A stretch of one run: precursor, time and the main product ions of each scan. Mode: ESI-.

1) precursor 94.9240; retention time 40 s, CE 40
78.9580	100
94.9240	3
79.9563	1

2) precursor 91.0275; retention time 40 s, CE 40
91.0276	100
65.0137	4
63.4851	4
50.0149	3

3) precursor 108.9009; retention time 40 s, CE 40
108.9009	100
78.9580	87

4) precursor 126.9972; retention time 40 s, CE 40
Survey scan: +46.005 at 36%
78.6479	100
58.0182	71

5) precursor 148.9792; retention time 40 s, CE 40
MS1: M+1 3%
108.0192	100
89.0233	29
126.0300	4
146.9519	4
133.0158	3
90.0272	2
92.9268	2

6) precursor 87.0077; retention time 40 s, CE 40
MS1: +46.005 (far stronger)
71.0128	100
87.0077	96
72.9920	7

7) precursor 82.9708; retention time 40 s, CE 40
61.9024	100
71.0644	99
52.0425	91
51.0408	83
71.0982	82

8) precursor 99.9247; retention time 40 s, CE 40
99.9247	100
92.6279	3
58.1590	3
67.2881	3
72.6737	2

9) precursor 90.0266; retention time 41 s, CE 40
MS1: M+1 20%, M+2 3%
90.0267	100
72.0159	2
88.0108	2

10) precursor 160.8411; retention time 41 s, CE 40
160.8413	100
89.0232	20
104.0335	3
74.0238	2
131.0459	2
129.8663	1

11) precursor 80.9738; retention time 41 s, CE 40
64.2099	100

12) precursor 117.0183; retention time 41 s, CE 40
99.9246	100
73.0284	63
117.0183	22
100.9250	14
74.0236	7
72.0077	5
99.0077	4

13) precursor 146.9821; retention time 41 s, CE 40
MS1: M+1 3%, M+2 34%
89.0233	100
144.9544	10
129.0180	3
90.0267	2
92.9585	2
103.0572	2

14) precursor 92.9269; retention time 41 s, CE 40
92.9269	100

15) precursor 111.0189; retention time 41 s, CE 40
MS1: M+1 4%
111.0190	100
78.9578	10

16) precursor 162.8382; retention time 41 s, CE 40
162.8382	100
89.0232	64
96.9686	3
147.0446	2
78.9583	1
90.0263	1

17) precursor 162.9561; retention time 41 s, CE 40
89.0233	100
96.9687	7
147.0450	6
78.9576	3
69.1006	2
90.0265	2
69.0920	2

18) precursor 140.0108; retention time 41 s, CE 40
78.9577	100
112.9225	30

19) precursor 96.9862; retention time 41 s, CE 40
78.9580	100
79.9559	1

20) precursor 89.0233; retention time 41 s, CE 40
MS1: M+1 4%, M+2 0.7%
89.0233	100
71.0128	3
87.0076	2

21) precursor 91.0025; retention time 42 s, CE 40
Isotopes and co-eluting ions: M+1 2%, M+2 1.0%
91.0275	100

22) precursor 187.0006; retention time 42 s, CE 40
115.0198	100
96.9686	48
78.9579	16
71.0129	4
151.0257	3
116.0240	3
128.0341	2
114.0230	2
148.9652	2
131.0451	1
115.9200	1
144.9591	1

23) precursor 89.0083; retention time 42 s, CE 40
71.0127	100
87.0077	80

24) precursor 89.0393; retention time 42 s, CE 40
71.0127	100
87.0077	78

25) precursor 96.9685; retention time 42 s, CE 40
78.9580	100
96.9693	14
79.9558	1

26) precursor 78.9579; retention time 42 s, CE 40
78.9580	100
78.9799	1
78.9366	1
78.9177	1

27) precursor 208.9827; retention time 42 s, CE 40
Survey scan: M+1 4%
96.9695	100
89.0233	59
78.9579	50
208.9835	12
151.0256	10
190.9711	4
135.0308	4
92.9270	3
131.0820	3
118.9726	3
136.9378	2
98.9549	2
94.9243	2

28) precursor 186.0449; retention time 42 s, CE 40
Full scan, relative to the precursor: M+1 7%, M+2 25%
115.0198	100
96.9686	60
186.0450	43
114.0236	25
78.9579	20
128.0344	6
71.0131	5
151.0248	3
116.0232	2
148.9681	2
150.9638	1
143.0517	1

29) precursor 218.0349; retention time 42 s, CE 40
78.9579	100
168.0421	92
89.0231	48
129.8658	45
90.0260	14
96.9686	11

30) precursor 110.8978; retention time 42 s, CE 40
78.9575	100
110.8978	67

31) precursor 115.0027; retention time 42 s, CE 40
99.9247	100
73.0284	62
99.0072	5
97.9299	4
71.0133	4
74.0240	4

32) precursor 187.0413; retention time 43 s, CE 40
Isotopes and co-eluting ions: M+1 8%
187.0412	100
115.0196	56
96.9685	32
78.9580	10
71.0132	2
116.0231	2
151.0257	2
128.0341	1
88.0393	1
114.0214	1
115.9199	1
100.9328	1
148.9665	1

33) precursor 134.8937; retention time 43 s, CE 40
92.0243	100
134.8937	81
65.0136	5
93.0285	5
99.9248	4
133.0153	3
78.9580	2
107.0354	1
66.0087	1

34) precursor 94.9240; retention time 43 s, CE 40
78.9580	100
94.9240	2

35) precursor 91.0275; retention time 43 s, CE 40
91.0276	100
52.9243	4
62.0436	3

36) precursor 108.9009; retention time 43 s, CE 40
78.9578	100
108.9015	89
82.0280	41

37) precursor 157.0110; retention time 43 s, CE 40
96.9690	100
89.0233	95
78.9579	52
125.8722	25
138.9132	17
129.0033	15
122.8932	7
90.0257	4
114.9885	4

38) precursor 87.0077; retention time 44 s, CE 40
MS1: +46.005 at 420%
71.0127	100
87.0076	90
72.9921	11
61.4753	2

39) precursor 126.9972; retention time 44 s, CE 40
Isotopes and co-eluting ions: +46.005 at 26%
82.0286	100
53.0367	70
51.2132	55

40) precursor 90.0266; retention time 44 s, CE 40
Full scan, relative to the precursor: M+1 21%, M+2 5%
90.0267	100
72.0160	2
88.0110	2

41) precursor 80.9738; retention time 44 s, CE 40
50.0788	100

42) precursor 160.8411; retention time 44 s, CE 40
160.8412	100
89.0235	18
74.0242	2
115.0176	1
80.0636	1

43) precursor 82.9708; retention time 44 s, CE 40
71.1872	100
56.5412	98
60.2797	90
61.3548	88
65.0988	82
66.1800	82
64.2088	81
61.0442	81
50.3993	79
66.6555	78
51.2945	75
51.4884	69

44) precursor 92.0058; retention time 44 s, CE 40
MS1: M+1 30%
65.0137	100
61.7036	69

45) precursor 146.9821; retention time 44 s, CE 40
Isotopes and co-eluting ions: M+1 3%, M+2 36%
89.0233	100
144.9534	6
129.0189	3
90.0266	3
85.0275	2
92.9587	2
94.9567	2
120.9542	2

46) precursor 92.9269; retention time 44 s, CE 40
92.9268	100

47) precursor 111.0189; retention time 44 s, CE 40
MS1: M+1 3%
111.0189	100
78.9581	7

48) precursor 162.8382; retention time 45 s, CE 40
162.8384	100
89.0232	75
128.0344	4
96.9682	3
147.0431	3
90.0270	2

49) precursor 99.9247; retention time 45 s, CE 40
99.9246	100
55.6161	2
77.0600	2

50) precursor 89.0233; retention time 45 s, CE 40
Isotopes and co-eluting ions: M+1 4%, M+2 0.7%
89.0234	100
71.0128	3
87.0077	2

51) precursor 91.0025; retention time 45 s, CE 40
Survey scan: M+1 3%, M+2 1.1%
65.0138	100

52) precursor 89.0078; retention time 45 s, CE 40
71.0128	100
87.0077	70

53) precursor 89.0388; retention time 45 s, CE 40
71.0127	100
87.0077	84

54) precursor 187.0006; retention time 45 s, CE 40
115.0197	100
96.9685	31
78.9580	11
116.0232	4
71.0130	3
151.0242	2
128.0341	2
115.9196	1
114.9903	1

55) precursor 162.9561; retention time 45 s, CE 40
89.0233	100
147.0447	6
128.0344	4
96.9688	4
90.0269	3
78.9579	3
95.8625	2
87.9640	2

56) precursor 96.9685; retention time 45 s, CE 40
78.9580	100
96.9693	14
79.9561	1

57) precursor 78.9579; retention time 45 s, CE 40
78.9580	100
78.9179	1
78.9362	1
78.9785	1

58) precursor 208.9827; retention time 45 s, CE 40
96.9695	100
89.0233	59
78.9580	56
96.9587	16
151.0258	14
208.9847	10
135.0311	5
92.9264	3
190.9702	2
90.0271	2
108.0200	2
131.0806	2
100.9151	2
74.0238	2

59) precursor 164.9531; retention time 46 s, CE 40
89.0234	100
96.9689	23
78.9577	12

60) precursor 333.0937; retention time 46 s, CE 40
89.0233	100
78.9579	28
243.0637	17
92.9265	14

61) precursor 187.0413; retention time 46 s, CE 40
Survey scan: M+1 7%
187.0414	100
115.0198	52
96.9686	18
78.9580	6
116.0233	2
71.0129	2
128.0340	2
151.0252	1
115.9201	1
143.0507	1
100.9327	1

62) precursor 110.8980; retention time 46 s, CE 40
78.9578	100
110.8981	76

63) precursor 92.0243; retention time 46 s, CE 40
92.0241	100
65.0134	18
88.8510	7
63.0858	7
62.7301	6

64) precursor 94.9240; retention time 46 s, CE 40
78.9580	100
94.9240	3

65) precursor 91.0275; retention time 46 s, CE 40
91.0277	100
65.0132	10

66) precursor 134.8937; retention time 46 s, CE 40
92.0243	100
134.8938	33
65.0134	5
93.0286	5
133.0146	3
66.0086	1
92.0446	1
99.9248	1

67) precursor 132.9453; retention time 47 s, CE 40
92.0244	100
65.0134	5
115.0027	5
96.9691	3
71.0124	2
107.0357	1
99.9249	1
66.0089	1

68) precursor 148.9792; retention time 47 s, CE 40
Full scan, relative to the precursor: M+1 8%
108.0192	100
89.0232	23
126.0299	4
146.9523	3
133.0148	2
92.9266	2
94.9555	2
68.9947	1

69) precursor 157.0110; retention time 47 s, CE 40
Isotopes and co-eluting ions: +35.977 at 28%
89.0233	100
96.9689	62
78.9578	33
125.8723	12
138.9141	11
129.0038	10
114.9874	4
90.0265	3
122.8927	3
96.9910	2
80.8828	2

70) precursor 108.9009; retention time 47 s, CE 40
108.9010	100
82.0295	51
57.7424	38
64.7244	34
51.8888	34

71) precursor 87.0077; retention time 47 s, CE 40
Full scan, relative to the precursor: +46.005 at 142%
71.0127	100
87.0077	84
72.9923	6
80.1396	3

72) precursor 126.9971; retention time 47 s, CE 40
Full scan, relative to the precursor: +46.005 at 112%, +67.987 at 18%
82.0285	100
64.5180	65

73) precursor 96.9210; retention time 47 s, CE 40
78.9580	100

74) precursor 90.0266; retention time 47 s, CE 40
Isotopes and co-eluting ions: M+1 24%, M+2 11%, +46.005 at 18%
90.0268	100
65.0133	3
72.0162	3
88.0110	3
80.1108	1

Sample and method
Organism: Homo sapiens
Acquired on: Thermo Q Exactive HF-X Orbitrap
Run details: strain: SNU-668 Erastin-resistant; material: gastric cancer cells; method: negative ion mode; genotype: ESRP1 knockdown (shRNA); sample source: siESRP1_5; chromatography: Reversed phase; ACQUITY UPLC HSS T3 (100 x 2.1 mm, 1.8 µm)
Study: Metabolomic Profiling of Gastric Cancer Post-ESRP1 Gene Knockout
